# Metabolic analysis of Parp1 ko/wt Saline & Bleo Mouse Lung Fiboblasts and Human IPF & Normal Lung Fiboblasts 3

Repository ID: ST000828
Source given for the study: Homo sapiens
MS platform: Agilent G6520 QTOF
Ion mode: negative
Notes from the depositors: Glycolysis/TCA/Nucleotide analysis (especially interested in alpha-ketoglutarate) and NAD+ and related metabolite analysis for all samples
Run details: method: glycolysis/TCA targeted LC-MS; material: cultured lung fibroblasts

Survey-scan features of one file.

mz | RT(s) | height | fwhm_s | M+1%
978.977 | 677 | 6.8e2 | 43 | -
269.245 | 677 | 6.2e2 | 28 | -
884.012 | 677 | 5.8e2 | 5 | -
417.069 | 677 | 5.4e2 | 6 | -
299.004 | 678 | 1.0e3 | 6 | -
235.178 | 678 | 6.8e2 | 6 | -
192.957 | 678 | 5.5e2 | 17 | -
470.246 | 678 | 5.1e2 | 10 | -
1176.233 | 680 | 1.1e3 | 16 | 53
728.994 | 680 | 9.4e2 | 21 | -
223.021 | 680 | 8.8e2 | 10 | -
897.015 | 680 | 7.0e2 | 53 | -
357.932 | 680 | 5.8e2 | 7 | -
1046.008 | 680 | 5.6e2 | 39 | -
999.008 | 680 | 5.2e2 | 14 | -
417.073 | 681 | 5.4e2 | 9 | -
258.922 | 682 | 8.3e2 | 11 | -
1007.996 | 682 | 7.5e2 | 8 | -
1080.008 | 682 | 7.1e2 | 73 | -
423.092 | 682 | 5.8e2 | 15 | -
339.033 | 684 | 5.5e2 | 32 | -
174.990 | 685 | 7.9e2 | 25 | -
161.010 | 685 | 6.7e2 | 9 | -
195.810 | 686 | 9.3e2 | 64 | -
316.061 | 687 | 8.8e2 | 28 | -
136.932 | 687 | 5.7e2 | 15 | -
183.007 | 687 | 5.4e2 | 8 | -
882.026 | 687 | 5.0e2 | 54 | -
250.036 | 689 | 6.1e2 | 8 | -
195.034 | 689 | 6.1e2 | 12 | -
116.073 | 689 | 5.1e2 | 33 | -
232.924 | 690 | 8.1e2 | 13 | -
325.018 | 691 | 9.2e2 | 29 | -
330.917 | 691 | 6.5e2 | 46 | -
347.010 | 692 | 7.0e2 | 8 | -
709.941 | 692 | 5.9e2 | 78 | -
277.048 | 692 | 5.1e2 | 10 | -
417.068 | 693 | 5.3e2 | 16 | -
177.039 | 694 | 8.0e2 | 24 | -
187.096 | 694 | 5.4e2 | 23 | -
